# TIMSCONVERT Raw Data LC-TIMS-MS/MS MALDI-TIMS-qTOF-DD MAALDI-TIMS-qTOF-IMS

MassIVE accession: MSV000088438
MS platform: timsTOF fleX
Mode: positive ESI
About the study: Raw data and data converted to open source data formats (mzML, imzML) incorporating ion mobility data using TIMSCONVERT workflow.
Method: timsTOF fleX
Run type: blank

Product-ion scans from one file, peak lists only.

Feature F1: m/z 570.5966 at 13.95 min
strong (>30%): 570.592 570.600
medium (5-30%): 570.607

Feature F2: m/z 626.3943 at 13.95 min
strong (>30%): 626.394 626.398 626.402
medium (5-30%): 105.069 105.070 105.072 110.034 117.096 125.098 127.041 143.066 149.103 174.130 185.080 305.136 387.192 543.306 569.502 624.347 624.366 624.465 626.390

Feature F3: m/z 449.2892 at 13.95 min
strong (>30%): 449.289 449.293
medium (5-30%): 102.128 449.286
weak (<5%): 98.034 112.052 127.039 132.990 136.116 142.059 142.062 156.076 311.161 319.224 407.192 430.193

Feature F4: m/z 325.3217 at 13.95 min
strong (>30%): 325.321 325.324 325.326
medium (5-30%): 97.101 138.094 308.278 325.318

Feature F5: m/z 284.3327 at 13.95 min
strong (>30%): 284.334
medium (5-30%): 284.329 284.331 284.337
weak (<5%): 284.299

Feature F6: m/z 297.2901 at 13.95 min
strong (>30%): 97.124 102.128 114.131 139.149 187.226 241.229 241.232 252.232 297.293
medium (5-30%): 297.287

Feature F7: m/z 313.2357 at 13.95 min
strong (>30%): 313.236 313.239
medium (5-30%): 313.233
weak (<5%): 142.078 189.155 255.212

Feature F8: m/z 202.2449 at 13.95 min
strong (>30%): 116.144 117.149 202.247
medium (5-30%): 114.128

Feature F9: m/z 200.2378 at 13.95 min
strong (>30%): 200.238 200.241
medium (5-30%): 116.146
weak (<5%): 116.144 117.147 117.149

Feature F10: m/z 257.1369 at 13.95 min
strong (>30%): 116.973 122.932 197.118 257.137 257.140
medium (5-30%): 148.002

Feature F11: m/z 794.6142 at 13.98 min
strong (>30%): 130.161
medium (5-30%): 131.165

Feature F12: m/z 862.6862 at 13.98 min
strong (>30%): 200.238 200.241 200.243
medium (5-30%): 123.943 174.940 200.236 201.244 201.246 467.211 862.686
weak (<5%): 201.242 249.891 310.913 354.227 736.560 860.585 860.594
